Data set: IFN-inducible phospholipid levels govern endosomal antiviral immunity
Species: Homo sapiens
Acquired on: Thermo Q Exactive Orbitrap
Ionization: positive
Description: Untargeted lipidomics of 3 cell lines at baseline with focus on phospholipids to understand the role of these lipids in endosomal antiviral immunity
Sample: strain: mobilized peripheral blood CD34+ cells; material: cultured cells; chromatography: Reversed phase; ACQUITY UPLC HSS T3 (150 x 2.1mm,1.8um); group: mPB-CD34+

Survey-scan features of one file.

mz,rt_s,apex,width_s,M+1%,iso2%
318.3004,326,1.9e4,34,-,-
532.3517,326,1.8e4,4,-,-
595.3818,326,1.7e4,26,-,-
498.4003,326,1.5e4,28,-,-
374.3266,326,1.1e4,4,-,-
210.1969,326,6.7e3,11,-,-
205.1105,326,6.6e3,19,-,-
258.2429,326,6.1e3,9,-,-
298.3470,328,6.4e4,11,22,-
567.3296,328,2.1e4,20,-,-
556.2885,328,2.0e4,4,-,-
652.4182,328,2.0e4,4,-,-
780.5470,328,7.2e3,7,-,-
548.4065,328,3.5e4,22,-,-
551.3557,328,2.8e4,23,34,-
544.3401,328,2.7e4,4,-,-
520.3403,328,2.0e4,4,-,-
454.3740,328,1.5e4,24,-,-
237.1850,328,1.3e4,492,-,-
286.2489,328,9.3e3,11,-,-
237.1374,328,9.0e3,18,-,-
156.0789,328,8.2e3,9,-,-
127.1183,328,7.7e3,152,-,-
612.3593,328,7.5e3,15,-,-
762.5271,328,7.5e3,5,-,-
179.0479,328,6.8e3,14,-,-
249.2407,328,6.3e3,26,-,-
452.2773,329,3.4e4,4,-,-
411.0938,329,2.8e4,4,-,-
297.0826,329,2.6e4,4,-,-
223.0638,329,2.5e4,4,-,-
389.1119,329,2.4e4,4,-,-
776.5730,330,2.3e4,24,47,-
689.5240,330,1.9e4,20,-,-
241.1798,330,6.7e3,7,-,-
263.2370,331,9.1e3,55,-,-
244.1910,331,7.6e3,20,-,-
213.1486,331,7.3e3,26,-,-
587.4268,332,2.3e4,22,-,-
736.5202,332,1.2e4,17,-,-
692.4942,332,1.1e4,19,-,-
157.0973,332,7.8e3,64,-,-
568.3335,332,7.7e3,6,-,-
169.1775,333,8.0e3,30,-,-
155.1007,333,6.8e3,13,-,-
370.3318,334,7.9e3,35,-,-
141.0916,334,7.1e3,9,-,-
167.1181,334,7.0e3,22,-,-
578.9035,335,1.0e4,32,-,-
400.3518,335,8.9e3,22,-,-
127.1259,335,1.6e4,26,-,-
604.4058,335,1.3e4,18,-,-
410.3478,335,1.1e4,29,-,-
530.4055,335,8.7e3,15,-,-
257.2670,335,6.5e3,16,-,-
507.3296,337,6.1e4,23,34,-
543.4006,337,5.3e4,22,32,-
601.4716,337,3.4e4,20,-,-
523.3037,337,2.0e4,22,-,-
403.2326,337,1.2e4,9,-,-
235.2284,337,1.1e4,64,-,-
219.0541,337,1.0e4,361,-,-
529.4305,337,9.2e3,17,-,-
688.5206,337,5.2e4,22,-,-
502.2930,337,5.2e4,5,-,-
645.4977,337,2.7e4,24,-,-
482.3241,337,1.6e4,4,-,-
572.4531,337,1.2e4,17,-,-
171.1766,337,8.3e3,135,-,-
295.2268,337,8.2e3,29,-,-
223.1540,337,6.5e3,7,-,-
544.3400,339,5.1e4,4,31,-
478.2931,339,4.3e4,4,-,-
428.3849,339,1.1e4,33,-,-
186.1854,339,7.8e3,5,-,-
184.0735,339,7.5e3,11,-,-
282.9494,339,6.6e3,13,-,-
558.4496,339,5.9e3,6,-,-
470.3505,339,9.6e3,9,-,-
369.1251,339,8.6e3,17,-,-
362.9572,339,8.1e3,27,-,-
942.6351,339,8.1e3,9,-,-
183.1942,339,6.9e3,15,-,-
486.3788,340,1.9e4,20,-,-
214.1803,340,8.1e3,36,-,-
159.9701,340,6.8e3,13,-,-
501.3806,340,6.6e3,6,-,-
213.1852,340,6.3e3,11,-,-
520.3401,341,6.8e4,4,22,-
198.1985,341,9.6e3,18,-,-
216.0909,341,8.0e3,16,-,-
171.1323,341,7.4e3,117,-,-
227.2117,341,7.2e3,5,-,-
132.1467,341,6.4e3,11,-,-
463.3030,342,7.2e4,21,27,-
644.4944,342,7.2e4,24,-,-
528.4267,342,2.0e4,18,-,-
479.2773,342,1.6e4,22,-,-
648.4681,342,1.2e4,18,-,-
166.1228,342,7.9e3,20,-,-
382.3428,342,7.5e3,32,-,-
314.2692,342,7.0e3,13,-,-
142.0863,342,6.6e3,13,-,-
181.1224,342,6.2e3,9,-,-
604.4418,343,1.4e4,15,-,-
263.1704,343,1.1e4,174,-,-
262.1501,343,8.6e3,24,-,-
140.0682,343,8.2e3,49,-,-
382.3164,343,6.9e3,10,-,-
419.2768,344,3.7e4,24,28,-
288.2897,344,2.1e4,7,-,-
878.6409,344,1.1e4,11,-,-
448.3382,344,1.1e4,7,-,-
835.6175,344,1.0e4,14,-,-
426.3244,344,9.2e3,9,-,-
456.3517,345,4.1e4,23,-,-
724.4394,345,1.7e4,14,-,-
183.1494,345,8.0e3,15,-,-
197.1916,346,1.6e4,18,-,-
305.1572,346,7.3e3,18,-,-
183.1130,346,7.0e3,5,-,-
834.6144,346,2.4e4,12,-,-
155.1069,346,8.7e3,62,-,-
210.1970,346,7.0e3,20,-,-
227.1642,346,6.5e3,6,-,-
285.2255,346,6.4e3,28,-,-
502.2931,348,1.1e5,5,27,-
197.2102,348,1.3e4,27,-,-
632.4366,348,9.0e3,5,-,-
442.3519,348,6.6e3,16,-,-
397.2950,348,3.3e4,20,-,-
484.3996,348,1.9e4,22,-,-
478.2931,350,9.4e4,4,29,-
506.2881,350,1.5e4,4,-,-
624.3870,350,9.1e3,4,-,-
172.1697,350,6.7e3,18,-,-
139.0868,350,6.4e3,13,-,-
790.5883,350,3.3e4,12,58,-
183.1940,350,7.1e3,11,-,-
384.3343,350,7.0e3,16,-,-
239.9415,350,6.3e3,10,-,-
371.2990,351,1.3e4,24,-,-
265.2163,351,1.1e4,366,-,-
560.4156,351,1.0e4,24,-,-
196.1810,351,6.8e3,9,-,-
300.2018,351,6.5e3,9,-,-
622.4075,352,8.0e3,11,-,-
618.4214,352,7.3e3,7,-,-
746.5624,353,7.1e4,12,39,-
352.2636,353,4.3e4,8,34,-
400.3412,353,2.2e4,4,-,-
502.3428,353,1.8e4,4,-,-
199.1694,353,1.1e4,111,-,-
375.2506,353,1.1e4,20,-,-
422.3841,353,8.4e3,4,-,-
250.2510,353,6.9e3,9,-,-
182.1653,353,6.4e3,6,-,-
370.2953,354,4.6e4,24,-,-
411.3218,354,4.4e4,24,-,-
302.3055,354,3.9e4,31,20,-
132.1332,354,2.8e4,38,-,-
199.2079,354,2.1e4,62,-,-
141.1329,354,1.8e4,103,-,-
155.1628,354,9.8e3,159,-,-
446.2366,354,7.3e3,26,-,-
426.3423,354,6.8e3,8,-,-
197.1923,355,1.9e4,24,-,-
184.0735,355,8.8e3,9,-,-
638.4025,355,1.4e4,4,-,-
227.1280,355,9.0e3,22,-,-
163.1231,355,6.8e3,29,-,-
153.0911,355,6.4e3,13,-,-
269.2476,357,2.1e4,645,-,-
412.3240,357,1.3e4,26,-,-
699.3708,357,1.4e4,7,-,-
362.9572,357,7.6e3,16,-,-
257.2670,357,6.3e3,6,-,-
180.9040,357,6.1e3,9,-,-
702.5362,359,8.9e4,11,43,11
475.2974,359,6.8e4,4,30,-
492.3239,359,3.9e4,4,-,-
528.3085,359,3.2e4,4,-,-
591.4024,359,2.1e4,4,-,-
426.3692,359,1.8e4,15,-,-
533.3495,359,1.7e4,5,-,-
197.2110,359,1.6e4,31,-,-
235.2504,359,1.1e4,22,-,-
286.2490,359,8.3e3,52,-,-
283.2265,359,7.6e3,73,-,-
247.0040,359,7.5e3,50,-,-
516.3896,359,7.0e3,13,-,-
491.2923,359,3.7e4,4,-,-
225.1085,359,9.0e3,29,-,-
183.1018,359,8.6e3,32,-,-
213.1487,359,8.3e3,20,-,-
587.4262,359,7.0e3,7,-,-
232.1447,359,6.7e3,12,-,-
197.1924,361,1.9e4,29,-,-
624.3504,361,1.5e4,11,-,-
632.4365,361,1.5e4,11,-,-
